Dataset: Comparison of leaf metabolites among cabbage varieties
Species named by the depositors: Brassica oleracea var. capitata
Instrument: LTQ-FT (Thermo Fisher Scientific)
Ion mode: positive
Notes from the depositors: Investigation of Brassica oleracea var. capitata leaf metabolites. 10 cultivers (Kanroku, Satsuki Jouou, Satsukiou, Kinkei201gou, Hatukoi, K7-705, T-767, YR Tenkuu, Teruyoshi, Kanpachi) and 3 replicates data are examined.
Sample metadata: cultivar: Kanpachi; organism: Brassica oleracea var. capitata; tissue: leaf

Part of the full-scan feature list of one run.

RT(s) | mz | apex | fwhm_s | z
9 | 236.185 | 2.6e4 | 10 | -
12 | 810.842 | 4.5e4 | 7 | -
12 | 235.183 | 3.8e4 | 7 | -
12 | 307.989 | 2.2e4 | 9 | -
12 | 541.282 | 1.5e4 | 7 | -
12 | 267.953 | 8.8e3 | 9 | -
12 | 1101.558 | 7.9e3 | 12 | -
12 | 1080.223 | 6.1e3 | 21 | -
15 | 810.956 | 2.8e4 | 9 | -
15 | 818.398 | 2.8e4 | 7 | -
15 | 829.390 | 1.6e4 | 7 | -
15 | 1116.057 | 1.4e4 | 15 | -
15 | 818.368 | 1.3e4 | 13 | -
15 | 1336.876 | 1.1e4 | 41 | -
15 | 308.977 | 9.0e3 | 7 | -
15 | 265.956 | 8.5e3 | 9 | -
15 | 611.301 | 7.3e3 | 10 | -
16 | 1125.544 | 6.0e3 | 15 | -
16 | 1361.155 | 5.8e3 | 14 | -
16 | 309.011 | 4.3e3 | 7 | -
16 | 818.437 | 3.8e3 | 18 | -
21 | 1114.990 | 2.9e3 | 12 | -
23 | 307.989 | 9.3e3 | 12 | -
23 | 822.412 | 4.3e3 | 6 | -
24 | 1124.796 | 2.0e3 | 16 | -
26 | 236.180 | 3.9e3 | 11 | -
26 | 311.984 | 3.5e3 | 14 | -
32 | 313.991 | 7.3e3 | 7 | -
32 | 1141.659 | 4.8e3 | 8 | -
32 | 610.319 | 3.6e3 | 11 | -
32 | 1123.793 | 3.4e3 | 16 | -
33 | 819.401 | 3.1e3 | 14 | -
35 | 378.043 | 6.9e3 | 17 | -
35 | 812.382 | 2.6e3 | 21 | -
37 | 611.310 | 3.2e3 | 28 | -
37 | 236.177 | 2.6e3 | 20 | -
38 | 609.228 | 9.5e3 | 15 | -
38 | 609.335 | 2.8e3 | 11 | -
40 | 540.612 | 4.8e4 | 11 | 3
40 | 810.940 | 3.5e4 | 14 | -
40 | 540.946 | 3.3e4 | 6 | -
40 | 819.418 | 1.9e4 | 19 | -
40 | 812.423 | 1.6e4 | 15 | 2
40 | 269.948 | 1.1e4 | 9 | -
40 | 610.240 | 8.8e3 | 9 | -
40 | 308.009 | 7.1e3 | 11 | -
40 | 818.870 | 5.7e3 | 17 | -
40 | 819.921 | 5.6e3 | 14 | -
40 | 1126.048 | 4.8e3 | 21 | -
40 | 1103.638 | 4.4e3 | 23 | -
40 | 1102.556 | 4.3e3 | 9 | -
43 | 810.339 | 3.2e4 | 12 | 2
43 | 307.989 | 1.8e4 | 14 | -
43 | 311.999 | 1.6e4 | 7 | -
43 | 309.986 | 1.5e4 | 14 | -
43 | 579.271 | 1.4e4 | 12 | -
43 | 1116.060 | 1.1e4 | 19 | -
43 | 1217.522 | 9.2e3 | 11 | -
43 | 611.279 | 8.7e3 | 12 | -
43 | 267.954 | 7.6e3 | 12 | -
43 | 608.266 | 7.2e3 | 70 | -
43 | 611.300 | 6.5e3 | 23 | -
43 | 1118.693 | 6.3e3 | 16 | -
43 | 1279.560 | 6.1e3 | 15 | -
43 | 829.895 | 5.6e3 | 14 | -
43 | 642.276 | 5.0e3 | 14 | -
43 | 607.255 | 3.9e3 | 17 | -
46 | 236.184 | 4.4e4 | 15 | -
47 | 1218.458 | 3.3e3 | 12 | -
49 | 1141.664 | 4.7e3 | 16 | -
49 | 1126.548 | 4.5e3 | 16 | -
51 | 312.998 | 9.6e3 | 8 | -
52 | 265.954 | 2.0e4 | 12 | -
56 | 562.320 | 4.6e3 | 9 | -
56 | 309.971 | 3.2e3 | 10 | -
58 | 235.179 | 4.8e4 | 9 | -
58 | 818.397 | 1.3e4 | 37 | 2
60 | 378.025 | 7.4e3 | 21 | -
60 | 1118.653 | 3.9e3 | 33 | -
61 | 236.184 | 4.9e4 | 6 | -
61 | 811.376 | 4.8e4 | 21 | -
61 | 641.271 | 3.2e4 | 13 | 1
61 | 380.032 | 2.7e4 | 6 | -
61 | 811.902 | 2.6e4 | 18 | -
61 | 612.290 | 1.9e4 | 21 | -
61 | 1080.556 | 1.7e4 | 19 | -
61 | 818.368 | 1.4e4 | 10 | -
61 | 269.948 | 1.3e4 | 17 | -
61 | 608.275 | 1.3e4 | 9 | -
61 | 541.281 | 1.3e4 | 18 | -
61 | 1080.889 | 1.2e4 | 18 | -
61 | 1495.773 | 1.1e4 | 26 | -
61 | 308.997 | 1.1e4 | 12 | -
61 | 611.277 | 8.3e3 | 13 | -
61 | 1362.212 | 7.6e3 | 6 | -
61 | 1123.049 | 6.0e3 | 9 | -
61 | 378.027 | 5.1e3 | 12 | -
63 | 609.238 | 4.3e4 | 13 | 1
63 | 235.183 | 3.3e4 | 6 | -
63 | 1360.762 | 3.1e4 | 18 | 2
63 | 1114.555 | 2.4e4 | 18 | 1
63 | 1101.633 | 2.2e4 | 16 | 1
63 | 834.409 | 2.0e4 | 12 | 2
63 | 1104.708 | 1.3e4 | 24 | -
63 | 309.986 | 1.3e4 | 8 | -
63 | 570.325 | 1.1e4 | 17 | 2
63 | 1220.566 | 8.3e3 | 43 | -
63 | 611.263 | 7.8e3 | 13 | -
63 | 1101.560 | 7.1e3 | 15 | -
63 | 822.412 | 7.0e3 | 27 | -
63 | 1218.520 | 6.2e3 | 9 | -
63 | 235.185 | 5.4e3 | 12 | -
63 | 1280.563 | 4.4e3 | 17 | -
64 | 236.184 | 4.8e4 | 29 | -
64 | 609.230 | 1.4e4 | 19 | -
64 | 312.001 | 8.2e3 | 24 | -
64 | 236.179 | 6.0e3 | 13 | -
64 | 1119.656 | 4.1e3 | 24 | -
66 | 381.035 | 5.4e3 | 10 | -
70 | 235.176 | 2.9e4 | 57 | -
70 | 377.041 | 1.1e4 | 8 | -
70 | 310.995 | 8.4e3 | 17 | -
70 | 308.977 | 7.3e3 | 23 | -
70 | 611.266 | 5.9e3 | 14 | -
70 | 834.368 | 3.2e3 | 20 | -
70 | 312.004 | 2.4e3 | 11 | -
75 | 1125.614 | 5.8e3 | 90 | -
75 | 844.459 | 4.3e3 | 46 | -
80 | 306.980 | 3.0e3 | 9 | -
81 | 309.004 | 3.8e4 | 17 | -
81 | 265.954 | 2.2e4 | 9 | -
81 | 611.276 | 2.6e3 | 8 | -
86 | 1101.633 | 1.1e4 | 31 | 1
86 | 235.186 | 3.0e3 | 14 | -
87 | 267.951 | 4.3e4 | 11 | -
87 | 310.994 | 8.7e3 | 9 | -
87 | 570.827 | 6.9e3 | 17 | -
87 | 642.274 | 4.3e3 | 17 | -
87 | 625.253 | 3.7e3 | 20 | -
87 | 819.375 | 3.3e3 | 14 | -
89 | 822.411 | 4.1e3 | 22 | -
89 | 1114.523 | 3.8e3 | 33 | -
89 | 609.347 | 3.6e3 | 9 | -
92 | 540.947 | 2.6e4 | 11 | -
92 | 811.901 | 2.1e4 | 9 | -
92 | 307.989 | 1.3e4 | 18 | -
92 | 1116.555 | 9.1e3 | 9 | -
92 | 309.986 | 8.6e3 | 19 | -
92 | 265.948 | 7.5e3 | 11 | -
92 | 810.476 | 7.5e3 | 9 | -
92 | 611.264 | 7.3e3 | 11 | -
92 | 818.898 | 7.3e3 | 20 | 2
92 | 812.917 | 7.0e3 | 20 | -
92 | 811.940 | 5.9e3 | 15 | -
92 | 380.021 | 4.2e3 | 12 | -
92 | 611.300 | 4.1e3 | 19 | -
92 | 610.319 | 4.0e3 | 26 | -
92 | 307.985 | 3.8e3 | 14 | -
92 | 1118.770 | 3.6e3 | 9 | -
101 | 1081.222 | 4.6e3 | 10 | -
103 | 1141.660 | 4.8e3 | 40 | -
104 | 309.004 | 2.9e4 | 7 | -
108 | 312.998 | 1.5e4 | 20 | -
108 | 307.989 | 8.1e3 | 21 | -
108 | 1124.537 | 4.1e3 | 39 | -
112 | 611.263 | 9.1e3 | 25 | -
112 | 1119.653 | 7.8e3 | 12 | -
112 | 609.326 | 5.5e3 | 42 | -
112 | 267.945 | 5.0e3 | 21 | -
112 | 821.390 | 3.8e3 | 28 | -
112 | 235.189 | 3.2e3 | 34 | -
114 | 609.200 | 2.7e3 | 12 | -
115 | 1102.622 | 1.3e4 | 16 | 1
115 | 818.368 | 1.0e4 | 12 | -
115 | 1116.057 | 1.0e4 | 21 | -
115 | 308.997 | 8.7e3 | 17 | -
115 | 265.948 | 5.3e3 | 24 | -
115 | 223.530 | 5.0e3 | 10 | -
115 | 1126.547 | 3.6e3 | 19 | -
117 | 1361.766 | 4.4e4 | 6 | -
117 | 235.183 | 3.5e4 | 6 | -
117 | 1114.556 | 2.5e4 | 8 | 2
117 | 834.409 | 2.2e4 | 6 | 2
117 | 641.271 | 2.1e4 | 8 | -
117 | 811.901 | 2.0e4 | 14 | -
117 | 311.999 | 1.6e4 | 5 | -
117 | 379.039 | 1.6e4 | 35 | -
117 | 610.307 | 1.4e4 | 17 | -
117 | 269.948 | 1.3e4 | 12 | -
117 | 309.986 | 1.3e4 | 6 | -
117 | 579.270 | 1.2e4 | 12 | -
117 | 313.992 | 1.1e4 | 21 | -
117 | 310.995 | 9.6e3 | 11 | -
117 | 810.978 | 8.9e3 | 12 | -
117 | 308.977 | 6.9e3 | 12 | -
117 | 1123.050 | 5.4e3 | 14 | -
117 | 1217.608 | 3.5e3 | 28 | -
117 | 612.268 | 3.4e3 | 16 | -
118 | 380.032 | 2.6e4 | 29 | -
118 | 818.396 | 1.3e4 | 14 | 2
